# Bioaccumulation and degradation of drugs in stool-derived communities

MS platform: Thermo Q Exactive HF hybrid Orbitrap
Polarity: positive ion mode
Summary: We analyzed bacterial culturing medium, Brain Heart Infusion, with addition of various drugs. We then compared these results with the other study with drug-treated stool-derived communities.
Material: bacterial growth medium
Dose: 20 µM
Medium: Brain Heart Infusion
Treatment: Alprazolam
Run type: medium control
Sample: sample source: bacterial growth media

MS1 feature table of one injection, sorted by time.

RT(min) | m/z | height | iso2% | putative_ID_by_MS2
0.34 | 144.9821 | 1.8e8 | 45 |
0.34 | 214.0896 | 1.2e8 | 4 |
0.34 | 141.9586 | 9.8e7 | 3 |
0.34 | 287.8889 | 3.0e7 | 8 |
0.34 | 113.9639 | 2.8e7 | 1 |
0.34 | 103.9559 | 1.5e7 | - |
0.34 | 114.0915 | 1.3e7 | - |
0.34 | 121.9663 | 1.1e7 | - |
0.34 | 105.9540 | 6.5e6 | - |
0.34 | 139.9633 | 5.9e6 | 12 |
0.34 | 123.9645 | 5.1e6 | - |
0.34 | 159.9692 | 2.2e7 | - |
0.34 | 328.9155 | 2.1e7 | - |
0.34 | 305.8994 | 1.2e7 | 10 |
0.35 | 163.1329 | 8.1e6 | - |
0.35 | 180.9899 | 7.0e6 | 12 |
0.35 | 186.9810 | 6.2e6 | 14 |
0.35 | 182.9852 | 1.1e8 | 14 |
0.35 | 139.9880 | 5.5e6 | - |
0.36 | 589.3972 | 1.5e7 | 8 | C33H57N4OS2+
0.36 | 138.9954 | 1.0e7 | - |
0.37 | 385.2456 | 6.3e7 | 8 | C19H37N4S2+
0.38 | 569.4062 | 1.2e7 | - |
0.38 | 351.2355 | 6.3e6 | - |
0.38 | 614.4639 | 5.1e6 | - |
0.40 | 459.2407 | 7.3e6 | 9 |
0.40 | 431.2093 | 6.6e6 | - |
0.40 | 211.0867 | 4.9e6 | - | C13H11N2O+
0.41 | 390.3216 | 1.1e7 | - |
0.41 | 362.2902 | 8.7e6 | - |
0.41 | 199.1127 | 8.1e6 | - |
0.41 | 222.1853 | 5.9e6 | - |
0.41 | 327.2531 | 5.8e6 | - |
0.41 | 331.2845 | 4.8e6 | - |
0.42 | 432.2384 | 1.1e8 | 4 |
0.42 | 415.2118 | 5.0e7 | - |
0.42 | 460.2699 | 2.0e7 | - | C26H38NO6+
0.42 | 137.1074 | 1.9e7 | - |
0.42 | 98.5123 | 1.1e7 | - |
0.42 | 437.1937 | 1.0e7 | - |
0.42 | 123.0919 | 2.1e7 | - |
0.42 | 461.2946 | 1.1e7 | - |
0.42 | 331.0721 | 7.5e6 | - |
0.43 | 309.0901 | 1.3e9 | 33 |
0.43 | 109.0763 | 8.3e7 | - | C6H9N2+
0.43 | 617.1734 | 4.4e7 | 59 |
0.43 | 110.0203 | 2.5e7 | - |
0.43 | 352.0956 | 1.3e7 | - |
0.43 | 77.2730 | 1.1e7 | - |
0.43 | 84.0812 | 7.9e6 | - |
0.43 | 111.0919 | 6.6e6 | - |
0.43 | 450.0417 | 6.4e6 | 28 |
0.43 | 193.1700 | 5.4e6 | - |
0.43 | 211.1442 | 8.7e7 | 1 |
0.43 | 245.1285 | 6.5e7 | - |
0.43 | 197.1286 | 3.7e7 | - |
0.43 | 98.5124 | 1.8e7 | - |
0.43 | 121.0683 | 1.8e7 | 4 | C5H13OS+
0.43 | 328.9154 | 1.7e7 | 12 |
0.43 | 77.2715 | 1.5e7 | - |
0.43 | 367.1434 | 9.2e6 | 34 |
0.43 | 345.0533 | 8.3e6 | 22 |
0.43 | 102.1281 | 8.0e6 | - | C6H16N+
0.43 | 287.8890 | 7.6e6 | 10 |
0.43 | 60.0450 | 6.6e6 | - |
0.43 | 167.1180 | 5.3e6 | - |
0.43 | 305.8994 | 5.2e6 | - |
0.44 | 105.0372 | 9.9e6 | - |
0.45 | 229.1006 | 2.3e7 | - |
0.45 | 144.0478 | 7.7e6 | - |
0.45 | 152.0707 | 7.2e6 | - | C8H10NO2+
0.45 | 156.1020 | 7.1e6 | - | C8H14NO2+
0.46 | 165.1023 | 1.3e7 | - | C9H13N2O+
0.46 | 153.1023 | 1.2e7 | - | C8H13N2O+
0.47 | 142.0863 | 9.2e6 | - |
0.47 | 96.0447 | 7.0e6 | - |
0.47 | 338.0798 | 6.0e6 | - |
0.49 | 93.0372 | 5.2e6 | - |
0.51 | 241.1547 | 1.0e7 | - | C12H21N2O3+
0.52 | 202.1438 | 6.3e6 | - | C10H20NO3+
0.53 | 139.0867 | 3.4e7 | - | C7H11N2O+
0.53 | 93.0372 | 2.1e7 | - |
0.53 | 195.1129 | 1.1e7 | - | C10H15N2O2+
0.53 | 110.0203 | 8.8e6 | - |
0.53 | 79.0216 | 1.3e7 | - |
0.53 | 227.1391 | 8.6e6 | - | C11H19N2O3+
0.53 | 181.0972 | 5.1e6 | - | C9H13N2O2+
0.54 | 86.0605 | 2.2e7 | - |
0.54 | 430.2009 | 1.2e7 | 4 | C19H32N3O6S+
0.55 | 100.0760 | 1.0e8 | - |
0.55 | 114.0552 | 8.1e6 | - | C5H8NO2+
0.55 | 384.2131 | 5.1e6 | - | C18H30N3O6+
0.55 | 219.9726 | 4.8e7 | 3 |
0.55 | 261.1235 | 1.2e7 | - | cyclo(tyrosyl-prolyl), C14H16N2O3 [M+H]+
0.55 | 361.0483 | 5.2e6 | - |
0.56 | 81.0174 | 1.1e8 | - |
0.56 | 100.0760 | 1.0e8 | - |
0.56 | 80.0250 | 4.1e7 | - |
0.56 | 178.9460 | 1.7e7 | - |
0.56 | 252.1232 | 5.9e6 | - | C13H18NO4+
